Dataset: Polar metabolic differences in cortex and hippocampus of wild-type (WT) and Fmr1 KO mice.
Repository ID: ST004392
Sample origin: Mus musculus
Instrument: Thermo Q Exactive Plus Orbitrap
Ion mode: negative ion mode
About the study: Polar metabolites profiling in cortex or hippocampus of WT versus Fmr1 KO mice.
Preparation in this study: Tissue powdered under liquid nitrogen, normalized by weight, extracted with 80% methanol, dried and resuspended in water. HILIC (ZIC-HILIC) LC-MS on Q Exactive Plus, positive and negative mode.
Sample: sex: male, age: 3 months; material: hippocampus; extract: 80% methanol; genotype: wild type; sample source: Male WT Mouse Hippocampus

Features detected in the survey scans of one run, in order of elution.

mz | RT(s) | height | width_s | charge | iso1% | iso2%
201.077 | 283 | 5.2e4 | 6 | - | - | -
146.035 | 283 | 5.0e4 | 6 | - | - | -
160.051 | 283 | 4.4e4 | 10 | - | - | -
149.046 | 283 | 4.4e4 | 7 | - | - | -
183.067 | 283 | 4.2e4 | 6 | - | - | -
134.071 | 283 | 3.9e4 | 10 | - | - | -
139.006 | 283 | 3.6e4 | 36 | - | - | -
156.056 | 283 | 3.6e4 | 6 | - | - | -
188.093 | 283 | 3.5e4 | 7 | - | - | -
158.071 | 283 | 3.5e4 | 6 | - | - | -
184.062 | 283 | 3.4e4 | 13 | - | - | -
123.019 | 283 | 3.3e4 | 9 | - | - | -
119.060 | 283 | 3.3e4 | 6 | - | - | -
109.039 | 284 | 3.0e5 | 6 | - | - | -
129.091 | 284 | 2.6e5 | 13 | - | - | -
463.177 | 284 | 9.4e4 | 14 | 1 | 19 | -
111.015 | 284 | 3.9e4 | 7 | - | - | -
122.024 | 284 | 3.4e4 | 33 | - | - | -
124.006 | 284 | 3.4e4 | 26 | - | - | -
722.354 | 284 | 3.2e4 | 4 | - | - | -
88.039 | 286 | 2.8e5 | 36 | - | - | -
130.050 | 286 | 1.9e5 | 33 | - | - | -
168.021 | 286 | 5.3e4 | 23 | - | - | -
121.028 | 287 | 2.8e5 | 20 | - | - | -
129.018 | 287 | 1.8e5 | 25 | 1 | 7 | -
189.003 | 287 | 1.6e5 | 30 | - | - | -
112.039 | 287 | 5.2e4 | 25 | - | - | -
78.958 | 287 | 3.8e4 | 56 | - | - | -
215.128 | 287 | 3.5e4 | 49 | - | - | -
140.034 | 287 | 3.1e4 | 17 | - | - | -
143.107 | 289 | 3.0e5 | 7 | - | - | -
281.018 | 289 | 6.6e4 | 24 | - | - | -
555.238 | 289 | 6.3e4 | 27 | - | - | -
111.015 | 289 | 5.2e4 | 9 | - | - | -
167.016 | 289 | 5.0e4 | 7 | - | - | -
103.998 | 289 | 4.9e4 | 33 | - | - | -
583.270 | 289 | 3.3e4 | 25 | - | - | -
147.044 | 290 | 1.6e5 | 17 | - | - | -
190.017 | 290 | 1.3e5 | 20 | - | - | -
142.050 | 290 | 9.0e4 | 40 | - | - | -
